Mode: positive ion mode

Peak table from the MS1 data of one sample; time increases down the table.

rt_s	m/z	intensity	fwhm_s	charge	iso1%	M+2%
254	630.974	1.3e4	2	1	57	-
254	631.822	1.2e4	2	-	-	-
254	625.956	1.2e4	1	-	-	-
254	726.448	1.0e4	3	3	88	-
254	630.827	1.0e4	2	-	-	-
254	637.827	9.6e3	2	-	-	-
254	725.621	8.7e3	2	3	86	-
254	867.536	7.2e3	2	-	-	-
254	867.138	7.2e3	2	-	-	-
254	618.115	5.8e3	1	-	-	-
254	876.143	8.1e3	2	-	-	-
254	644.402	6.9e3	2	-	-	-
254	727.450	6.5e3	2	-	-	-
254	638.115	6.0e3	2	-	-	-
254	885.941	5.8e3	2	-	-	-
254	643.978	5.7e3	2	-	-	-
254	732.959	5.3e3	2	-	-	-
254	884.951	5.2e3	2	-	-	-
254	741.458	5.2e3	2	-	-	-
254	637.975	1.0e4	2	-	-	-
254	637.127	7.8e3	2	-	-	-
254	644.259	6.5e3	2	-	-	-
254	649.838	5.6e3	1	-	-	-
254	643.551	5.6e3	2	-	-	-
254	650.547	5.5e3	1	-	-	-
254	760.585	4.5e3	3	-	-	-
255	307.180	7.9e3	3	-	-	-
256	314.135	5.6e3	3	-	-	-
256	290.074	8.6e3	4	-	-	-
257	187.127	4.5e4	3	1	9	4
257	479.142	2.2e4	3	1	17	107
257	929.128	5.2e3	3	-	-	-
258	202.216	8.9e3	3	-	-	-
259	279.092	8.5e3	7	1	20	-
259	369.195	4.9e3	3	-	-	-
259	272.933	9.2e3	4	-	-	-
259	353.228	7.3e3	4	-	-	-
259	262.110	7.1e3	5	-	-	-
261	199.184	1.1e4	3	1	10	-
261	262.236	6.6e3	3	-	-	-
263	160.987	9.9e3	107	-	-	-
264	112.978	1.0e4	125	-	-	-
264	245.135	8.3e3	4	-	-	-
264	246.151	1.1e4	4	1	13	-
264	273.955	5.8e3	14	-	-	-
264	163.074	4.4e3	4	-	-	-
265	279.092	7.9e3	7	-	-	-
265	219.899	4.4e3	15	-	-	-
266	143.996	5.3e4	78	-	-	-
267	257.979	6.3e3	25	-	-	-
267	141.958	6.2e3	31	-	-	-
268	282.903	4.6e3	9	-	-	-
269	113.963	1.3e4	79	-	-	-
269	272.933	1.0e4	6	-	-	-
271	298.045	3.9e4	1	-	-	-
271	198.940	1.5e4	106	-	-	-
271	316.055	1.5e4	1	-	-	-
271	273.955	1.1e4	13	-	-	-
271	231.907	7.4e3	13	-	-	-
271	169.045	6.2e3	76	-	-	-
271	185.023	5.9e3	36	-	-	-
275	231.907	6.9e3	4	-	-	-
276	287.173	1.2e4	3	1	15	-
276	219.896	4.2e3	10	-	-	-
277	290.944	6.0e3	106	-	-	-
277	128.019	1.5e4	125	-	-	-
277	367.135	9.6e3	3	1	17	-
278	250.177	2.8e4	7	1	13	-
279	272.933	1.1e4	10	-	-	-
279	282.903	4.9e3	11	-	-	-
280	279.092	1.0e4	55	1	20	-
280	139.018	9.0e3	123	-	-	-
280	362.192	5.2e3	3	1	21	-
280	141.983	5.0e3	3	-	-	-
281	219.899	4.3e3	4	-	-	-
282	97.992	4.5e4	108	-	-	-
282	271.188	9.6e3	3	1	16	-
282	219.896	4.2e3	8	-	-	-
283	257.979	5.9e3	9	-	-	-
283	225.195	2.8e4	3	1	14	-
283	344.212	4.9e3	3	-	-	-
283	128.951	1.4e4	109	-	-	-
284	308.126	5.2e3	3	1	17	-
284	292.150	5.1e4	4	1	14	-
285	165.045	4.6e3	105	2	19	-
285	156.041	6.0e3	126	-	-	-
286	494.317	5.9e3	3	1	38	-
287	359.289	7.5e3	3	1	20	-
288	130.967	2.3e4	110	-	-	-
289	257.975	5.5e3	2	-	-	-
289	282.907	5.0e3	2	-	-	-
290	142.976	3.0e4	127	-	-	-
290	353.155	5.2e3	3	-	-	-
290	272.933	1.1e4	5	-	-	-
290	219.899	4.5e3	4	-	-	-
291	231.907	6.9e3	10	-	-	-
291	309.130	1.1e4	3	1	13	-
291	605.550	5.2e3	39	1	39	-
292	365.277	5.9e3	3	1	21	-
292	257.979	5.3e3	6	-	-	-
294	299.183	3.4e4	3	1	13	-
294	231.907	6.5e3	3	-	-	-
294	219.896	4.5e3	13	-	-	-
295	272.933	1.0e4	6	-	-	-
295	301.283	4.2e3	2	-	-	-
296	230.246	5.3e4	3	1	14	-
297	184.002	1.3e4	125	-	-	-
297	318.298	4.3e3	3	1	21	-
298	290.269	4.8e4	3	1	15	2
298	256.954	4.3e3	118	-	-	-
298	231.910	5.9e3	2	-	-	-
299	288.291	1.1e4	6	1	18	-
299	245.080	5.1e3	3	-	-	-
299	385.307	8.3e3	3	-	-	-
299	219.899	4.3e3	5	-	-	-
300	123.040	1.4e4	137	-	-	-
301	298.045	3.5e4	2	-	-	-
301	88.953	2.1e4	2	-	-	-
301	318.877	1.3e4	1	-	-	-
301	280.096	8.2e3	2	-	-	-
301	231.908	7.9e3	24	-	-	-
301	192.941	5.1e3	3	-	-	-
301	167.012	2.2e4	123	-	-	-
301	158.961	1.0e4	121	-	-	-
301	273.951	5.1e3	4	-	-	-
301	282.903	4.8e3	12	-	-	-
301	255.945	2.2e4	210	-	-	-
302	218.151	4.9e3	107	-	-	-
302	272.257	8.9e3	3	1	16	-
303	254.246	5.5e3	3	1	24	-
305	494.317	1.5e4	3	1	32	7
305	272.936	1.0e4	5	-	-	-
305	257.979	5.4e3	9	-	-	-
306	288.291	4.4e4	3	1	16	-
306	158.027	2.3e4	219	-	-	-
306	443.232	7.3e3	3	1	28	-
306	244.264	6.0e3	3	-	-	-
307	215.158	2.3e4	3	1	13	-
307	491.228	1.6e4	3	1	26	55
307	535.205	8.9e3	3	1	23	104
307	318.107	7.4e3	3	-	-	-
308	219.896	4.4e3	7	-	-	-
309	257.975	5.4e3	4	-	-	-
309	254.249	6.3e3	3	-	-	-
309	208.943	5.3e3	107	-	-	-
310	282.903	4.9e3	8	-	-	-
310	348.214	4.3e3	3	-	-	-
310	214.252	2.2e4	3	1	15	-
310	348.990	4.6e3	4	-	-	-
310	282.907	4.4e3	3	-	-	-
310	219.899	4.2e3	3	-	-	-
310	350.985	4.2e3	4	-	-	-
311	82.014	4.7e3	115	-	-	-
311	239.966	1.3e4	125	-	-	-
311	257.979	5.3e3	13	-	-	-
312	564.376	5.5e3	3	1	30	-
312	520.349	5.3e3	3	1	24	-
312	564.367	4.8e3	4	-	-	-
312	272.933	1.1e4	1	-	-	-
312	256.299	6.7e3	3	-	-	-
312	608.398	4.5e3	3	1	39	-
313	288.291	5.9e3	4	1	22	-
314	134.116	8.7e3	124	-	-	-
314	228.267	5.3e3	4	-	-	-
314	230.246	4.3e4	3	1	14	-
317	238.216	5.0e3	3	-	-	-
317	272.933	1.0e4	7	-	-	-
317	282.903	5.0e3	11	-	-	-
319	174.127	2.0e4	3	1	14	-
320	280.263	2.1e4	3	1	19	-
320	209.190	4.7e3	6	-	-	-
322	324.236	1.2e4	3	1	22	-
323	231.907	6.6e3	7	-	-	-
324	272.936	9.7e3	10	-	-	-
324	282.907	4.4e3	3	-	-	-
325	437.193	1.9e4	4	1	24	5
325	110.008	1.2e4	107	-	-	-
325	453.169	6.7e3	7	1	24	-
325	415.211	6.4e3	4	1	25	-
325	514.318	4.2e3	4	-	-	-
326	279.096	7.7e3	3	-	-	-
327	347.202	7.3e3	3	1	14	-
327	362.174	5.7e3	3	-	-	-
327	429.368	3.7e4	3	1	25	-
327	459.465	1.7e4	2	-	-	-
327	238.109	1.1e4	4	2	28	-
327	325.138	5.2e3	3	-	-	-
327	215.092	5.2e3	166	-	-	-
327	159.077	4.9e3	3	-	-	-
327	307.128	4.4e3	3	-	-	-
329	288.200	5.0e3	4	-	-	-
329	466.284	2.6e4	3	1	28	-
329	293.209	9.1e3	6	1	18	-
329	337.234	4.8e3	6	1	22	-
329	257.975	4.4e3	6	-	-	-
330	395.325	5.8e3	3	1	32	-
330	169.046	5.1e3	48	-	-	-
330	760.582	5.7e3	74	-	-	-
331	218.912	3.9e4	2	-	-	-
331	298.045	3.7e4	2	-	-	-
331	284.298	2.6e4	2	-	-	-
331	88.953	2.0e4	2	-	-	-
331	280.099	1.1e4	1	-	-	-
331	316.052	1.0e4	1	-	-	-
331	318.876	1.0e4	2	-	-	-
331	231.908	9.2e3	31	-	-	-
331	101.951	8.7e3	1	-	-	-
331	273.955	8.4e3	63	-	-	-
331	151.035	7.3e3	119	-	-	-
331	192.942	5.0e3	2	-	-	-
331	214.090	4.8e4	230	-	-	-
331	457.230	1.7e4	3	1	25	-
331	302.305	4.8e4	3	1	17	2
331	539.209	1.3e4	3	1	24	-
331	272.933	9.6e3	11	-	-	-
332	531.265	4.5e3	3	-	-	-
333	258.278	6.2e3	3	1	19	-
333	272.200	7.9e3	3	1	19	-
334	318.299	6.0e3	3	1	21	-
334	288.200	7.0e3	3	1	18	-
334	282.903	4.7e3	33	-	-	-
335	272.936	9.4e3	3	-	-	-
336	455.384	1.4e4	3	1	28	5
337	175.133	6.1e3	4	1	11	-
337	257.975	4.4e3	3	-	-	-
337	382.316	1.0e4	3	1	22	-
337	149.060	1.0e4	3	-	-	-
338	468.308	3.9e4	3	1	20	4
338	321.130	1.8e4	3	1	18	-
338	104.107	8.7e3	6	-	-	-
338	253.633	5.9e3	3	-	-	-
338	353.080	5.6e3	3	1	26	-
339	263.201	2.0e4	4	-	-	-
340	500.275	6.8e3	3	1	31	-
340	257.979	4.7e3	10	-	-	-
340	272.933	9.9e3	9	-	-	-
341	350.254	6.5e3	5	1	26	-
341	542.324	8.4e3	3	1	28	-
341	494.322	7.3e3	4	-	-	-
342	228.270	4.8e4	3	1	14	-
343	450.288	1.1e4	3	1	32	-
344	185.115	5.0e3	72	-	-	-
344	300.289	9.5e3	3	1	21	-
345	289.143	5.0e4	3	1	14	-
345	149.060	6.8e3	4	-	-	-
345	478.295	1.0e4	3	-	-	-
346	393.261	8.9e3	4	1	22	-
347	452.277	2.4e4	3	1	23	-
347	416.340	5.9e3	4	1	26	-
348	374.320	4.7e3	3	1	26	-
348	266.638	1.6e4	4	2	29	-
348	242.285	1.5e4	3	-	-	-
348	516.306	6.8e3	4	1	25	-
348	267.139	4.7e3	4	2	27	-
349	578.275	5.0e3	4	1	30	-
349	272.936	9.1e3	3	-	-	-
350	255.193	1.7e4	3	-	-	-
350	372.309	2.1e4	3	1	18	-
350	258.278	1.7e4	4	1	17	-
350	373.312	4.3e3	3	-	-	-
351	304.301	2.6e4	3	1	19	-
351	277.236	4.8e3	3	1	20	-
351	272.933	8.8e3	15	-	-	-
352	343.245	2.7e4	3	1	18	3
352	321.265	1.5e4	3	1	18	-
352	511.157	1.6e4	4	1	22	6
352	527.131	1.0e4	4	1	25	12
352	265.216	6.5e3	3	1	21	-
352	256.299	5.9e3	4	-	-	-
353	450.290	9.0e3	3	1	32	-
353	478.291	1.5e4	3	1	24	6
353	279.233	4.9e3	3	-	-	-
353	302.305	1.8e4	3	1	20	-
353	61.008	6.3e3	179	-	-	-
354	284.295	5.5e3	2	1	20	-
354	415.353	1.9e4	3	1	23	4
354	391.244	5.8e3	4	-	-	-
354	502.292	2.0e4	3	1	24	-
355	542.321	8.0e3	3	1	29	-
355	279.647	1.5e4	3	2	31	-
355	291.646	8.0e3	4	2	36	-
356	544.339	3.1e4	3	1	26	5
356	81.521	2.0e4	184	-	-	-
357	442.355	6.0e3	4	1	26	-
357	369.350	1.3e4	72	-	-	-
357	395.276	8.9e3	4	1	24	-
358	482.323	1.8e4	3	-	-	-
358	570.279	7.7e3	3	1	34	-
358	503.187	1.0e4	3	1	25	-
358	570.285	8.4e3	4	1	31	-
358	548.275	8.0e3	3	1	33	-
358	564.242	6.7e3	3	1	26	-
358	521.195	6.7e3	3	-	-	-
358	282.625	6.3e3	2	2	33	-
359	659.247	8.4e3	4	1	31	9
359	522.280	6.2e3	2	1	25	-
359	603.292	1.4e4	4	-	-	-
359	303.648	1.9e4	4	2	30	-
359	643.280	7.2e3	5	1	31	-
360	473.197	1.8e4	3	1	21	-
360	516.241	1.5e4	3	1	23	-
360	337.273	1.0e4	4	1	24	-
360	398.326	1.9e4	3	1	22	-
360	479.185	1.8e4	3	-	-	-
360	524.273	1.7e4	3	1	25	-
360	500.273	1.6e4	3	1	23	-
360	590.321	1.4e4	3	1	26	-
360	258.623	1.4e4	4	2	28	-
360	497.197	1.4e4	3	1	21	-
360	540.239	1.3e4	3	-	-	-
360	270.622	1.2e4	4	2	29	-
360	361.271	8.9e3	4	1	29	-
360	460.280	7.8e3	3	1	28	-
360	484.281	6.2e3	3	1	26	-
360	455.187	4.8e3	4	1	21	-
361	541.239	3.5e4	2	-	-	-
361	298.044	2.9e4	2	-	-	-
361	316.054	1.0e4	1	-	-	-
361	273.955	6.6e3	27	-	-	-
361	319.195	5.8e3	3	-	-	-
361	77.040	5.4e3	2	-	-	-
361	100.113	4.8e3	1	-	-	-
361	530.290	5.2e3	3	2	53	-
361	604.292	4.0e4	3	1	29	7
361	321.624	1.8e4	4	2	34	-
361	459.355	1.7e4	3	-	-	-
361	457.399	1.6e4	3	1	27	-
361	628.293	1.4e4	3	1	29	-
361	520.752	1.0e4	2	-	-	-
361	544.576	1.0e4	2	-	-	-
361	279.092	9.6e3	54	-	-	-
361	483.246	7.8e3	3	-	-	-
361	539.314	7.3e3	3	2	57	-
361	333.623	6.5e3	4	2	39	-
361	627.295	6.4e3	3	-	-	-
361	330.122	6.1e3	4	-	-	-
361	588.312	5.4e3	3	1	39	-
361	645.281	4.7e3	4	1	30	-
362	271.660	1.2e4	4	2	47	-
362	621.282	1.1e4	3	-	-	-
362	558.291	7.7e3	3	-	-	-
362	313.634	7.1e3	4	2	38	-
362	551.313	6.5e3	3	2	59	-
362	327.076	4.3e3	4	-	-	-
363	436.282	5.9e3	4	-	-	-
366	272.936	8.7e3	6	-	-	-
367	185.115	4.9e3	18	-	-	-
367	330.337	1.1e4	3	1	20	-
367	466.293	4.2e3	4	-	-	-
367	448.341	7.6e3	3	1	28	-
367	573.172	5.5e3	3	1	25	-
367	282.903	4.7e3	16	-	-	-
368	235.169	1.5e4	3	1	20	-
368	508.340	9.6e3	4	1	27	-
368	528.306	2.1e4	3	1	26	10
368	272.933	7.7e3	9	-	-	-
369	424.342	4.2e4	3	1	25	4
369	332.331	3.2e4	3	1	23	-
369	313.273	1.6e4	3	1	18	-
369	454.291	2.2e4	3	1	20	-
369	570.353	2.0e4	3	1	30	-
369	395.276	1.1e4	4	1	21	-
370	546.355	6.2e3	3	1	31	-
370	561.379	5.8e3	3	2	58	-
370	304.654	5.0e3	4	2	49	-
370	279.233	4.2e4	4	1	17	2
370	539.365	1.2e4	3	2	58	-
370	104.106	4.6e4	4	1	5	-
370	518.322	4.1e4	3	1	21	-
370	462.298	2.4e4	3	1	20	-
370	580.291	1.8e4	3	1	28	6
370	496.567	1.1e4	2	-	-	-
370	335.187	5.3e3	4	-	-	-
370	276.654	4.2e3	3	-	-	-
371	267.648	4.5e4	3	2	24	-
371	309.623	8.7e3	3	2	31	-
371	597.281	5.6e3	3	1	33	-
371	517.354	2.1e4	3	2	54	-
371	478.327	4.7e3	4	-	-	-
371	508.839	4.4e3	3	-	-	-
371	519.829	6.0e3	4	-	-	-
371	291.230	5.4e3	3	1	23	-
372	972.643	1.8e4	3	1	48	14
372	497.817	9.8e3	3	1	15	-
372	486.826	7.0e3	3	2	56	-
372	495.341	3.3e4	3	2	50	-
372	480.309	2.0e4	3	1	23	-
372	464.814	1.2e4	3	2	54	-
373	473.328	4.6e4	3	2	51	-
373	928.614	4.5e4	3	1	42	11
373	475.805	1.4e4	3	2	59	-
373	933.572	6.3e3	3	1	46	15
373	475.274	4.3e3	3	-	-	-
373	451.314	4.2e4	3	2	47	-
373	889.546	1.5e4	3	1	44	14
374	442.800	1.7e4	3	2	48	-
374	453.793	1.6e4	3	1	15	-
374	453.262	5.7e3	3	-	-	-
374	431.777	1.4e4	3	2	48	-
374	840.858	4.2e3	2	-	-	-
